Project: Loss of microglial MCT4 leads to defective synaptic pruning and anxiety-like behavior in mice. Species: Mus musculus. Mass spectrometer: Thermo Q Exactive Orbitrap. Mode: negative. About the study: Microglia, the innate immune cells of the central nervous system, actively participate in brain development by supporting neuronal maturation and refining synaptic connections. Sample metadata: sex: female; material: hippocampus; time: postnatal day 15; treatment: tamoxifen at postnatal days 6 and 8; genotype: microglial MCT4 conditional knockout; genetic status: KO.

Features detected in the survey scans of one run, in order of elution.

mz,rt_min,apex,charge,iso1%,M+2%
269.861,4.50,4.9e3,-,-,-
255.866,4.50,4.4e3,-,-,-
182.056,4.50,4.1e3,-,-,-
187.071,4.50,3.7e3,-,-,-
136.935,4.50,3.1e3,-,-,-
98.023,4.51,1.0e5,-,-,-
74.023,4.51,1.0e5,-,-,-
86.023,4.51,8.9e4,1,4,-
92.024,4.51,8.5e4,-,-,-
103.013,4.51,8.0e4,-,-,-
113.034,4.51,5.8e4,-,-,-
95.023,4.51,5.3e4,1,6,-
85.003,4.51,5.2e4,-,-,-
256.865,4.51,6.6e3,-,-,-
134.895,4.51,6.0e3,-,-,-
250.867,4.51,4.5e3,-,-,-
270.860,4.51,4.1e3,-,-,-
177.040,4.51,3.6e3,-,-,-
188.887,4.51,3.5e3,-,-,-
129.066,4.51,3.5e3,-,-,-
283.264,4.51,3.4e3,-,-,-
191.056,4.51,3.2e3,-,-,-
139.014,4.51,3.1e3,-,-,-
187.061,4.51,3.0e3,-,-,-
130.058,4.51,3.0e3,-,-,-
116.042,4.52,3.5e3,-,-,-
169.122,4.52,3.4e3,-,-,-
162.102,4.52,3.1e3,-,-,-
210.900,4.52,3.0e3,-,-,-
334.797,4.53,4.8e3,-,-,-
112.954,4.53,3.9e3,-,-,-
274.863,4.53,3.2e3,-,-,-
86.023,4.54,8.9e4,1,4,-
266.862,4.54,4.1e3,-,-,-
233.924,4.54,3.5e3,-,-,-
159.040,4.54,3.3e3,-,-,-
146.071,4.54,3.2e3,-,-,-
254.865,4.55,5.2e3,-,-,-
142.989,4.55,3.6e3,-,-,-
258.867,4.56,3.5e3,-,-,-
125.023,4.56,3.2e3,-,-,-
134.071,4.57,3.2e3,-,-,-
196.935,4.57,3.1e3,-,-,-
187.009,4.57,3.6e3,-,-,-
253.866,4.58,5.7e3,-,-,-
339.796,4.58,5.0e3,-,-,-
123.030,4.58,3.2e3,-,-,-
82.016,4.59,3.4e3,-,-,-
95.983,4.59,3.0e3,-,-,-
142.024,4.59,3.0e3,-,-,-
194.897,4.60,4.5e3,-,-,-
195.938,4.60,3.7e3,-,-,-
162.102,4.60,3.4e3,-,-,-
161.889,4.62,5.3e3,-,-,-
95.979,4.63,9.9e4,-,-,-
91.029,4.63,8.3e4,-,-,-
98.023,4.64,9.4e4,-,-,-
153.021,4.64,3.3e3,-,-,-
206.897,4.65,3.0e3,-,-,-
115.001,4.66,4.5e3,-,-,-
242.867,4.66,3.2e3,-,-,-
130.058,4.66,3.1e3,-,-,-
139.039,4.66,3.0e3,-,-,-
227.004,4.67,3.5e3,-,-,-
158.949,4.68,4.0e3,-,-,-
161.888,4.68,3.9e3,-,-,-
91.029,4.69,7.0e4,-,-,-
154.011,4.70,3.4e3,-,-,-
171.066,4.70,3.4e3,-,-,-
100.998,4.75,6.0e4,-,-,-
115.002,4.75,4.7e3,-,-,-
184.072,4.75,3.4e3,-,-,-
242.866,4.75,3.1e3,-,-,-
130.013,4.75,3.0e3,-,-,-
99.018,4.76,9.4e4,-,-,-
91.029,4.76,8.6e4,-,-,-
158.892,4.76,8.4e4,-,-,-
96.959,4.76,8.1e4,-,-,-
92.024,4.76,7.4e4,-,-,-
139.014,4.76,3.4e3,-,-,-
208.108,4.76,3.2e3,-,-,-
134.895,4.76,3.1e3,-,-,-
116.923,4.77,7.5e3,-,-,-
108.027,4.77,3.3e3,-,-,-
277.874,4.77,3.4e3,-,-,-
130.956,4.77,3.2e3,-,-,-
172.993,4.79,3.6e3,-,-,-
129.018,4.80,3.6e3,-,-,-
99.990,4.82,9.4e3,-,-,-
162.889,4.82,3.4e3,-,-,-
341.108,4.82,3.1e3,-,-,-
149.059,4.82,3.1e3,-,-,-
98.023,4.84,8.3e4,-,-,-
84.989,4.86,8.8e4,-,-,-
92.024,4.86,7.2e4,-,-,-
115.001,4.86,3.9e3,-,-,-
172.141,4.86,3.6e3,-,-,-
196.894,4.86,3.1e3,-,-,-
91.029,4.87,6.7e4,-,-,-
154.050,4.87,3.0e3,-,-,-
212.988,4.88,3.3e3,-,-,-
233.154,4.89,3.4e3,-,-,-
208.108,4.89,3.0e3,-,-,-
91.029,4.90,6.3e4,-,-,-
115.002,4.90,4.3e3,-,-,-
116.923,4.93,6.3e3,-,-,-
228.063,4.93,3.2e3,-,-,-
75.018,4.93,3.1e3,-,-,-
84.989,4.95,9.8e4,-,-,-
183.102,4.95,3.4e3,-,-,-
